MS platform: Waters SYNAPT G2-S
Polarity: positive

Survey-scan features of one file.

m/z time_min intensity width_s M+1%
408.8282 1.50 2.3e2 39 -
181.0260 1.55 9.2e2 20 -
269.8737 1.55 6.2e2 84 -
252.8763 1.55 5.2e2 31 -
173.8700 1.55 3.2e2 159 -
381.8205 1.55 3.0e2 48 -
174.9384 1.55 2.8e2 64 -
237.8714 1.55 2.6e2 24 -
191.9309 1.55 2.5e2 31 -
229.8922 1.55 2.2e2 77 -
505.8000 1.55 2.1e2 44 -
296.8395 1.55 2.0e2 28 -
418.7696 1.55 1.8e2 44 -
401.8087 1.63 5.2e2 99 -
218.9270 1.63 4.1e2 49 -
164.9300 1.63 3.9e2 84 -
203.0539 1.63 3.8e2 51 -
330.8421 1.63 3.7e2 36 -
219.0543 1.63 3.6e2 28 -
319.8168 1.63 2.6e2 44 -
281.1029 1.63 2.3e2 31 -
193.9319 1.63 2.1e2 56 -
327.8336 1.63 1.9e2 39 -
219.0797 1.63 1.8e2 24 -
507.7830 1.63 1.5e2 44 -
317.8532 1.69 1.5e3 314 -
318.8493 1.69 3.2e2 52 -
347.8198 1.69 3.1e2 48 -
244.9098 1.69 3.0e2 77 -
281.8652 1.69 2.9e2 84 -
275.8961 1.69 2.8e2 20 -
166.9353 1.69 2.7e2 28 -
192.9358 1.69 2.2e2 20 -
298.8776 1.69 2.1e2 24 -
507.7497 1.69 2.0e2 52 -
468.7578 1.69 1.6e2 31 -
292.8983 1.77 1.2e3 210 -
140.9602 1.77 7.4e2 190 -
258.8874 1.77 5.6e2 84 -
270.9135 1.77 4.7e2 59 -
226.9005 1.77 4.3e2 24 -
345.8565 1.77 4.0e2 99 -
178.9097 1.77 3.0e2 111 -
206.9002 1.77 2.9e2 115 -
252.9061 1.77 2.8e2 36 -
323.8363 1.77 2.1e2 95 -
302.8198 1.77 2.0e2 44 -
402.8098 1.82 6.0e2 56 -
407.8288 1.82 3.4e2 56 -
208.9105 1.82 2.9e2 31 -
477.7781 1.82 2.8e2 36 -
397.7977 1.82 2.8e2 87 -
280.8643 1.82 2.7e2 33 -
474.7729 1.82 2.7e2 64 -
268.8785 1.82 2.4e2 28 -
305.8648 1.82 2.3e2 64 -
377.8454 1.82 1.8e2 31 -
329.8457 1.90 8.9e2 103 -
267.8795 1.90 5.3e2 20 -
318.8548 1.90 4.3e2 48 -
407.7869 1.90 3.6e2 51 -
576.2397 1.90 3.2e2 44 -
475.7730 1.90 2.6e2 31 -
294.9394 1.90 2.3e2 44 -
141.0719 1.90 2.1e2 79 -
225.9165 1.90 2.1e2 28 -
295.8374 1.96 6.1e2 80 -
430.9122 1.96 4.5e2 69 -
262.9229 1.96 4.2e2 124 -
341.8362 1.96 4.1e2 43 -
328.8747 1.96 3.6e2 28 -
396.7905 1.96 3.1e2 59 -
242.9247 1.96 2.8e2 75 -
412.7647 1.96 2.5e2 23 -
355.0693 1.96 2.3e2 56 -
422.8555 1.96 2.3e2 79 -
162.9404 2.02 5.8e2 36 -
269.8771 2.02 4.9e2 33 -
367.8391 2.02 4.4e2 39 -
302.8894 2.02 4.2e2 87 -
409.8177 2.02 3.5e2 24 -
370.8371 2.02 3.3e2 51 -
320.8642 2.02 3.0e2 48 -
270.9764 2.02 2.9e2 52 -
312.8389 2.02 2.8e2 36 -
391.8208 2.02 2.8e2 39 -
411.7917 2.02 2.6e2 20 -
468.7922 2.02 1.9e2 67 -
262.8621 2.10 7.6e2 164 -
234.9030 2.10 4.1e2 36 -
217.8923 2.10 3.1e2 28 -
316.8686 2.10 2.9e2 75 -
291.8646 2.10 2.8e2 31 -
459.8012 2.10 2.6e2 52 -
140.9654 2.10 2.4e2 31 -
195.8866 2.10 2.2e2 56 -
390.8219 2.10 2.0e2 39 -
162.9375 2.15 5.7e2 59 -
424.8958 2.15 3.7e2 79 -
280.9074 2.15 3.1e2 28 -
434.7798 2.15 3.1e2 99 -
387.8347 2.15 2.4e2 56 -
196.9141 2.15 2.0e2 44 -
399.8008 2.23 6.7e2 75 32
255.8797 2.23 4.0e2 56 -
314.8772 2.23 3.9e2 103 -
313.8871 2.23 3.6e2 36 -
270.9176 2.23 3.6e2 56 -
251.8715 2.23 3.6e2 44 -
264.8617 2.23 3.4e2 87 -
470.7987 2.23 3.0e2 21 -
168.9242 2.23 2.9e2 67 -
226.9093 2.23 2.7e2 36 -
332.8526 2.23 2.5e2 44 -
250.9154 2.23 2.5e2 28 -
348.8866 2.23 2.5e2 33 -
428.0363 2.23 2.4e2 72 -
299.8335 2.23 2.1e2 28 -
386.8028 2.23 1.9e2 28 -
407.8214 2.29 8.3e2 124 -
402.8096 2.29 4.9e2 152 -
171.1472 2.29 4.0e2 33 -
304.8935 2.29 3.7e2 51 -
389.8160 2.29 3.6e2 44 -
219.9362 2.29 3.5e2 75 -
273.8917 2.29 3.3e2 75 -
192.9393 2.29 2.8e2 52 -
225.9135 2.29 2.5e2 56 -
292.8594 2.29 2.0e2 48 -
261.8606 2.29 1.6e2 48 -
245.8969 2.37 6.6e2 16 -
318.8579 2.37 5.3e2 95 -
259.8824 2.37 3.4e2 39 -
349.8507 2.37 3.2e2 20 -
377.8520 2.37 3.1e2 72 -
194.9373 2.37 2.8e2 41 -
235.8752 2.37 2.7e2 88 -
222.9072 2.37 2.6e2 115 -
395.7913 2.37 2.4e2 20 -
419.7779 2.37 2.3e2 56 -
480.2809 2.37 2.2e2 48 -
213.9238 2.37 2.0e2 28 -
278.8999 2.37 1.9e2 44 -
320.8605 2.37 1.8e2 15 -
286.8832 2.42 4.0e2 87 -
270.9069 2.42 3.4e2 44 -
186.9013 2.42 3.1e2 87 -
236.9045 2.42 2.8e2 28 -
347.8161 2.42 2.6e2 48 -
114.9699 2.42 2.5e2 33 -
484.7618 2.42 2.4e2 67 -
303.8487 2.42 2.2e2 41 -
294.8341 2.42 1.5e2 28 -
313.8819 2.48 7.8e2 148 -
295.8711 2.48 5.7e2 248 -
209.9253 2.48 5.3e2 48 -
297.8362 2.48 4.2e2 20 -
330.8533 2.48 4.2e2 44 -
325.8340 2.48 3.6e2 88 -
314.8478 2.48 3.5e2 72 -
133.9123 2.48 3.3e2 116 -
127.0395 2.48 3.2e2 72 -
217.8945 2.48 3.2e2 131 -
283.8875 2.48 2.6e2 60 -
560.2616 2.48 2.3e2 51 -
371.8092 2.48 2.2e2 33 -
479.7440 2.48 2.2e2 28 -
352.8303 2.48 2.0e2 48 -
431.8032 2.48 1.8e2 41 -
134.9426 2.56 7.1e2 108 -
331.8429 2.56 4.2e2 33 -
347.8563 2.56 4.1e2 51 -
318.8522 2.56 3.5e2 24 -
280.9057 2.56 3.4e2 48 -
412.8001 2.56 2.5e2 80 -
226.8992 2.56 2.5e2 56 -
251.9073 2.56 2.3e2 59 -
308.8690 2.62 7.4e2 175 -
179.9174 2.62 5.2e2 63 -
439.7917 2.62 4.3e2 39 -
375.8155 2.62 3.5e2 36 -
401.7719 2.62 2.4e2 48 -
398.8335 2.62 2.2e2 31 -
417.8072 2.62 2.1e2 56 -
273.8572 2.62 2.0e2 39 -
169.9328 2.62 2.0e2 92 -
457.7638 2.62 2.0e2 28 -
137.0461 2.62 1.8e2 39 -
185.8939 2.62 1.8e2 33 -
234.8642 2.70 5.8e2 131 -
246.8903 2.70 4.3e2 43 -
166.9612 2.70 3.8e2 31 -
246.8612 2.70 3.4e2 64 -
407.7925 2.70 3.0e2 35 -
301.8530 2.70 3.0e2 20 -
218.9381 2.70 2.8e2 39 -
302.8555 2.70 2.4e2 56 -
371.8324 2.70 2.2e2 23 -
505.8094 2.70 2.0e2 33 -
242.8891 2.70 2.0e2 39 -
